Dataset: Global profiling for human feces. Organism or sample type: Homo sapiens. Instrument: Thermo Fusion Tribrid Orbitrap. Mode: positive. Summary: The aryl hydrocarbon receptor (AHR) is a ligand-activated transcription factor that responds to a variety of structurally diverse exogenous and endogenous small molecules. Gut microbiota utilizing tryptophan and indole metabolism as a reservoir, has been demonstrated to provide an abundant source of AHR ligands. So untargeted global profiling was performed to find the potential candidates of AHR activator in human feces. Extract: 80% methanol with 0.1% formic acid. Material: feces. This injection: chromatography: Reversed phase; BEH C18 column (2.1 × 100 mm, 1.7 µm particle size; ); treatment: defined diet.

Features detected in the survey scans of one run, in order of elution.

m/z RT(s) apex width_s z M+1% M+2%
343.1400 379 3.0e5 4 - - -
133.0861 379 2.7e5 8 - - -
455.2487 379 2.2e5 5 - - -
499.2751 379 2.1e5 5 - - -
528.2454 379 1.3e5 5 - - -
195.1380 380 1.8e6 8 1 12 -
177.1275 380 2.9e5 9 - - -
653.3359 380 1.5e5 6 - - -
201.1122 380 1.4e5 6 - - -
277.1547 380 1.3e5 7 - - -
245.0445 381 8.1e5 7 1 15 -
258.1336 381 1.7e5 6 - - -
289.1183 381 1.5e5 6 - - -
413.2441 381 1.1e5 6 - - -
265.1911 383 1.8e5 8 - - -
450.2236 383 1.3e5 5 - - -
341.1707 383 9.6e4 21 - - -
315.0863 383 9.4e4 6 - - -
191.1431 383 9.3e4 60 - - -
177.1639 384 1.8e6 7 1 11 -
109.1014 384 1.7e6 8 1 8 -
213.1849 384 5.6e5 6 - - -
195.1744 384 3.5e5 6 - - -
329.1166 385 6.8e5 6 - - -
293.1859 385 1.8e5 11 - - -
564.3592 386 1.1e6 5 1 26 -
547.3326 386 4.1e5 6 - - -
197.1173 386 4.0e5 11 - - -
311.1390 387 1.6e6 6 1 17 -
294.1125 387 1.3e6 5 1 17 -
188.0706 387 4.7e5 6 - - -
230.1387 387 1.7e5 21 - - -
145.0649 387 9.8e4 12 - - -
144.0809 387 9.2e4 9 - - -
591.3589 388 1.8e6 5 1 30 -
304.6962 388 7.0e5 5 - - -
307.1737 388 5.9e5 5 - - -
315.1563 388 5.8e5 5 - - -
613.3409 388 3.1e5 5 - - -
323.1425 388 2.5e5 6 1 27 -
415.2539 388 2.4e5 5 - - -
371.2276 388 1.9e5 7 - - -
307.1653 390 2.1e6 6 1 15 -
366.2054 390 1.9e6 6 2 34 -
374.1875 390 1.1e6 5 2 27 -
726.4490 390 6.5e5 6 1 33 -
133.0861 390 4.9e5 10 - - -
382.1741 390 4.7e5 5 2 39 -
89.0600 390 3.9e5 8 - - -
193.1224 390 3.6e5 7 - - -
311.1883 390 3.3e5 6 - - -
289.1548 390 3.3e5 6 - - -
177.1122 390 2.6e5 10 - - -
709.4223 390 2.4e5 5 - - -
577.3436 390 2.2e5 5 - - -
327.2014 390 2.1e5 8 - - -
236.1437 390 2.1e5 5 - - -
258.1567 390 2.0e5 6 - - -
422.7593 390 1.6e5 8 - - -
280.1698 390 1.5e5 5 - - -
271.0602 390 1.5e5 5 - - -
297.1446 390 1.2e5 6 - - -
255.1590 390 1.0e5 10 - - -
368.7199 391 9.2e5 5 2 32 -
371.1126 391 7.9e5 6 - - -
321.1809 391 6.6e5 6 - - -
360.2066 391 6.1e5 5 2 38 -
374.7187 391 5.1e5 6 2 37 -
325.1758 391 5.0e5 11 - - -
377.2332 391 3.8e5 6 - - -
238.0533 391 2.4e5 5 - - -
533.3172 391 2.2e5 6 - - -
389.1230 391 1.7e5 6 - - -
489.2908 391 1.4e5 5 - - -
250.1802 391 1.4e5 8 - - -
414.2464 391 1.4e5 6 - - -
304.1579 391 1.1e5 7 - - -
260.1857 392 3.7e5 6 - - -
295.0965 392 2.6e5 7 - - -
385.2123 392 2.3e5 5 - - -
324.6935 392 2.2e5 5 - - -
348.1441 392 1.9e5 8 - - -
313.1071 392 1.9e5 10 - - -
348.1840 392 1.4e5 8 - - -
334.1649 393 1.9e6 5 1 19 -
349.1844 393 1.8e6 5 2 28 -
692.4070 393 1.2e6 6 1 35 -
316.1804 393 7.4e5 7 2 31 -
299.1278 393 7.4e5 5 - - -
357.1666 393 6.5e5 4 2 34 -
357.6977 393 6.4e5 5 - - -
133.0650 393 4.2e5 8 - - -
675.3804 393 4.1e5 4 - - -
258.1700 393 3.7e5 7 - - -
205.0860 393 3.3e5 6 - - -
241.1359 393 3.3e5 5 - - -
317.1383 393 2.5e5 4 - - -
365.1532 393 2.5e5 5 - - -
543.3014 393 2.5e5 5 - - -
455.2488 393 2.2e5 5 - - -
263.1490 393 2.1e5 5 - - -
219.1227 393 2.1e5 4 - - -
631.3539 393 1.5e5 5 - - -
273.1599 393 1.0e5 5 - - -
236.1282 393 9.5e4 9 - - -
429.1456 393 9.4e4 22 - - -
473.2396 394 4.0e5 7 1 27 -
499.2751 394 3.3e5 5 - - -
237.1234 394 1.3e5 23 - - -
293.0808 396 1.3e6 5 1 17 -
291.1703 396 6.9e5 6 1 18 -
580.2982 396 1.7e5 6 - - -
443.2290 396 1.0e5 5 - - -
311.0914 397 1.5e6 6 1 20 -
283.0965 397 1.0e6 5 - - -
147.0442 397 7.0e5 6 - - -
251.0703 397 5.0e5 5 - - -
183.0846 397 4.9e5 11 - - -
265.0859 397 4.9e5 5 - - -
258.1525 397 2.3e5 6 - - -
347.1577 397 2.3e5 14 - - -
202.5783 397 1.4e5 10 - - -
225.0758 397 1.1e5 7 - - -
337.1755 398 4.3e5 13 - - -
435.2515 398 2.9e5 8 2 38 -
443.7646 398 2.5e5 9 2 58 -
266.1751 398 2.4e5 9 - - -
200.1282 398 2.1e5 23 - - -
217.1587 398 1.4e5 6 - - -
452.2779 398 1.1e5 6 - - -
161.0962 399 3.4e5 11 - - -
207.1016 399 2.5e5 13 - - -
137.0962 399 2.5e5 12 - - -
453.2859 399 2.0e5 6 - - -
189.0911 399 1.7e5 8 - - -
359.1126 400 7.8e5 6 1 18 -
608.3856 400 6.6e5 6 - - -
444.7727 400 3.1e5 6 2 29 -
335.1601 400 3.0e5 8 - - -
394.1497 400 2.8e5 6 - - -
341.1019 400 2.5e5 6 - - -
436.2594 400 2.2e5 6 - - -
377.1234 400 1.8e5 5 - - -
268.1180 400 1.1e5 14 - - -
335.2225 401 1.5e6 5 2 28 -
133.0861 401 1.0e6 8 - - -
89.0600 401 8.9e5 7 - - -
296.1829 401 7.6e5 6 2 22 -
635.3854 401 6.7e5 5 1 32 -
415.2537 401 3.8e5 5 - - -
199.1253 401 3.6e5 5 - - -
503.3065 401 3.4e5 5 - - -
147.1170 401 3.2e5 8 - - -
270.1336 401 3.2e5 6 - - -
327.2017 401 2.6e5 6 - - -
311.1390 401 2.5e5 7 - - -
347.1851 401 2.5e5 5 - - -
329.1750 401 2.5e5 6 - - -
165.1275 401 2.2e5 8 - - -
229.1436 401 2.1e5 6 - - -
533.3170 401 2.0e5 5 - - -
294.1124 401 1.9e5 6 - - -
280.1698 401 1.9e5 5 - - -
657.3672 401 1.3e5 5 - - -
292.1180 401 1.1e5 13 - - -
329.1869 402 1.3e6 5 2 38 -
396.7317 402 1.1e6 5 2 34 -
396.2002 402 1.0e6 5 2 37 -
177.1122 402 6.5e5 10 - - -
404.1872 402 6.4e5 5 2 32 -
221.1383 402 6.3e5 5 - - -
337.1695 402 5.0e5 5 - - -
459.2801 402 4.2e5 5 - - -
337.7002 402 4.0e5 5 - - -
333.2012 402 3.5e5 10 - - -
166.1227 402 3.0e5 10 - - -
371.2275 402 2.9e5 6 - - -
331.1288 402 2.7e5 7 - - -
255.1591 402 2.7e5 6 - - -
258.1568 402 2.3e5 5 - - -
239.1489 402 2.2e5 10 - - -
577.3433 402 2.1e5 5 - - -
237.1486 402 1.8e5 8 - - -
324.1960 402 1.7e5 5 - - -
621.3697 402 1.7e5 5 - - -
178.2802 402 1.6e5 44 - - -
254.1022 402 1.5e5 5 - - -
404.7188 402 1.4e5 6 - - -
173.1325 402 1.1e5 12 - - -
212.1281 404 1.7e6 63 1 11 -
390.7328 404 9.3e5 5 - - -
382.2196 404 7.0e5 5 - - -
399.2462 404 5.4e5 5 2 38 -
243.0877 404 3.4e5 5 - - -
190.0499 404 3.1e5 8 - - -
345.1808 404 2.4e5 7 - - -
191.1431 404 9.7e4 14 - - -
219.1380 404 9.2e4 107 - - -
91.0545 405 9.8e5 12 - - -
303.1339 405 9.6e5 6 1 14 -
153.0911 405 8.5e5 11 - - -
93.0701 405 3.9e5 12 - - -
277.1070 405 3.7e5 5 - - -
304.1179 405 3.6e5 6 - - -
321.1445 405 2.0e5 9 - - -
149.0450 405 2.0e5 9 - - -
205.0495 405 1.8e5 5 - - -
285.1233 405 1.8e5 5 - - -
338.1934 406 2.0e6 6 2 32 -
371.1975 406 1.5e6 5 2 31 -
379.7107 406 8.6e5 4 2 33 -
358.1860 406 4.7e5 21 - - -
543.3014 406 3.4e5 4 - - -
349.1845 406 2.5e5 6 - - -
564.3029 406 1.3e5 6 - - -
207.1380 406 1.3e5 15 - - -
307.1747 406 1.2e5 8 - - -
279.1704 406 1.0e5 16 - - -
225.1486 406 9.5e4 16 - - -
237.1849 408 7.5e5 6 - - -
457.2644 408 4.7e5 9 2 42 -
355.2201 408 2.6e5 5 - - -
271.1540 408 2.3e5 5 - - -
692.4068 408 1.4e5 5 - - -
253.1435 408 1.4e5 7 - - -
235.1329 408 1.3e5 9 - - -
289.1646 408 1.3e5 5 - - -
465.7778 409 5.9e5 6 2 38 -
474.2910 409 2.7e5 7 2 36 -
238.1313 409 2.1e5 5 - - -
97.1015 410 1.3e6 6 - - -
475.2553 410 1.1e6 6 1 23 -
225.1234 410 9.9e5 7 1 12 -
107.0858 410 9.1e5 6 - - -
135.0806 410 5.8e5 11 - - -
466.7860 410 5.4e5 5 - - -
475.2991 410 4.6e5 5 - - -
281.1173 410 4.5e5 8 - - -
143.1068 410 4.1e5 5 - - -
458.2727 410 4.0e5 6 2 49 -
284.0581 410 3.4e5 7 - - -
79.0545 410 3.2e5 7 - - -
134.5467 410 2.7e5 5 - - -
208.0856 410 2.3e5 4 - - -
249.1122 410 1.9e5 7 - - -
334.1649 410 1.8e5 8 - - -
267.1221 410 1.5e5 10 - - -
227.0592 410 9.7e4 6 - - -
189.1122 411 7.6e5 6 - - -
190.0864 411 3.0e5 10 - - -
83.0858 411 2.2e5 5 - - -
143.5519 411 2.1e5 6 - - -
185.0360 411 1.7e5 5 - - -
202.1439 411 9.6e4 25 - - -
410.2317 414 2.2e6 6 2 33 -
418.7449 414 1.3e6 6 2 42 -
418.2135 414 8.0e5 6 2 39 -
426.2005 414 3.7e5 5 - - -
315.1955 414 3.7e5 9 - - -
426.7318 414 1.8e5 6 - - -
258.1568 414 1.7e5 5 - - -
280.1698 414 1.5e5 5 - - -
195.1230 414 1.2e5 22 - - -
293.0809 414 9.2e4 8 - - -
351.2000 415 1.3e6 5 2 29 -
326.7093 415 9.5e5 5 - - -
412.7461 415 9.4e5 5 2 39 -
133.0861 415 7.3e5 8 - - -
359.7133 415 6.8e5 4 - - -
209.0809 415 6.5e5 6 - - -
421.2594 415 6.5e5 4 - - -
89.0600 415 6.2e5 9 - - -
177.1122 415 5.3e5 8 - - -
696.4385 415 5.0e5 4 - - -
221.1384 415 4.4e5 5 - - -
404.2328 415 4.0e5 5 - - -
459.2803 415 3.7e5 5 - - -
199.1253 415 3.6e5 4 - - -
243.1515 415 3.5e5 4 - - -
503.3064 415 3.2e5 5 - - -
333.2062 415 3.1e5 5 - - -
445.2447 415 2.8e5 6 - - -
415.2537 415 2.7e5 5 - - -
359.1822 415 2.6e5 4 - - -
359.1879 415 2.4e5 5 - - -
311.0914 415 2.1e5 9 - - -
162.0915 415 1.8e5 11 - - -
144.0809 415 1.6e5 10 - - -
476.3053 415 1.2e5 9 - - -
209.1173 416 6.1e5 11 1 11 -
181.1224 416 3.5e5 8 - - -
163.1119 416 3.2e5 8 - - -
227.1278 416 3.0e5 8 - - -
300.1918 416 1.9e5 4 - - -
311.1600 416 1.8e5 10 - - -
459.1990 416 1.0e5 5 - - -
345.1081 416 1.0e5 34 - - -
479.2776 417 4.8e5 9 2 42 -
233.1536 417 2.9e5 6 - - -
393.2106 419 1.1e6 6 - - -
401.7238 419 8.9e5 6 - - -
360.2064 420 2.1e6 8 1 8 -
368.7197 420 2.0e6 8 2 34 -
375.2614 420 1.2e6 9 2 40 -
148.0758 420 1.1e6 9 1 9 -
497.3122 420 8.7e5 6 2 47 -
377.2332 420 8.6e5 6 2 32 -
488.7988 420 8.2e5 6 2 47 -
487.7908 420 6.1e5 10 2 47 -
496.3041 420 4.6e5 9 2 49 -
371.1974 420 2.4e5 6 - - -
368.2537 420 1.6e5 6 - - -
379.7107 420 1.3e5 5 - - -
480.2857 421 4.9e5 6 2 47 -
486.2600 421 2.3e5 5 - - -
293.1495 421 1.2e5 11 - - -
490.2665 421 9.8e4 14 - - -
291.1703 422 1.0e6 11 1 17 -
335.1964 422 1.6e5 12 - - -
440.7577 424 2.0e6 6 2 38 -
147.1169 424 1.4e6 6 1 11 -
193.1223 424 1.3e6 6 1 12 -
165.1275 424 1.0e6 6 - - -
440.2272 424 8.2e5 6 2 43 -
175.1118 424 5.5e5 6 - - -
448.2132 424 4.7e5 4 - - -
448.7446 424 2.8e5 5 - - -
269.1357 424 2.5e5 6 - - -
123.1170 424 2.3e5 7 - - -
283.1752 424 2.1e5 17 - - -
371.2273 424 2.1e5 5 - - -
343.1652 424 1.8e5 7 - - -
258.1566 424 1.8e5 5 - - -
157.1012 424 1.7e5 5 - - -
443.2357 424 1.4e5 4 - - -
236.1435 424 1.3e5 5 - - -
280.1698 424 1.2e5 5 - - -
304.1371 424 9.3e4 12 - - -
410.2317 425 3.0e5 6 - - -
232.0968 425 2.9e5 6 - - -
418.7446 425 2.0e5 6 - - -
186.0914 425 1.2e5 5 - - -
434.7592 426 5.5e5 6 2 43 -
443.2724 426 5.0e5 6 - - -
307.1652 426 2.2e5 10 - - -
348.7223 427 2.2e6 5 2 31 -
373.2131 427 1.0e6 5 2 33 -
381.7264 427 9.1e5 5 - - -
509.8041 427 8.6e5 9 2 51 -
501.2907 427 6.1e5 9 2 43 -
221.1383 427 5.0e5 5 - - -
177.1122 427 3.8e5 6 - - -
381.1953 427 2.3e5 4 - - -
459.2798 427 2.0e5 5 - - -
303.1703 427 1.5e5 14 - - -
97.1014 427 1.4e5 7 - - -
502.2989 429 5.9e5 6 2 50 -
295.0965 429 5.8e5 7 1 18 -
304.1180 429 5.6e5 6 - - -
518.3174 429 5.5e5 7 2 52 -
125.0963 429 5.1e5 7 - - -
348.1442 429 5.0e5 7 - - -
176.0707 429 4.9e5 10 - - -
313.1071 429 4.1e5 7 - - -
171.1017 429 3.9e5 7 - - -
321.1445 429 1.4e5 11 - - -
179.1431 429 1.3e5 6 - - -
417.1808 429 1.2e5 7 - - -
314.1597 429 1.1e5 9 - - -
284.0581 429 9.6e4 6 - - -
423.7371 430 9.4e5 6 2 40 -
510.8122 430 7.5e5 7 2 55 -
519.3256 430 6.4e5 6 2 54 -
415.2238 430 6.4e5 5 - - -
303.1340 430 5.3e5 7 - - -
423.2063 430 2.2e5 4 - - -
269.1748 430 2.1e5 7 - - -
241.1358 430 1.1e5 5 - - -
382.2198 431 1.7e6 6 1 9 -
399.2465 431 1.4e6 6 2 37 -
337.1758 431 4.7e5 5 - - -
611.3445 431 3.6e5 6 - - -
139.1119 431 1.8e5 10 - - -
219.1129 431 1.4e5 6 - - -
401.7241 431 1.4e5 4 - - -
285.1621 431 1.2e5 5 - - -
286.2377 431 1.1e5 5 - - -
314.1730 431 1.1e5 6 - - -
305.1859 432 3.6e5 42 1 18 -
225.1486 432 3.5e5 6 - - -
240.1231 432 1.4e5 9 - - -
454.2580 433 1.4e6 5 2 42 -
462.2399 433 6.3e5 5 2 39 -
470.2266 433 2.7e5 5 - - -
462.7711 435 1.6e6 6 2 41 -
470.7582 435 2.3e5 5 - - -
340.1948 435 1.4e5 10 - - -
152.0166 435 1.4e5 7 - - -
373.1283 435 1.0e5 5 - - -
195.1230 435 9.5e4 15 - - -
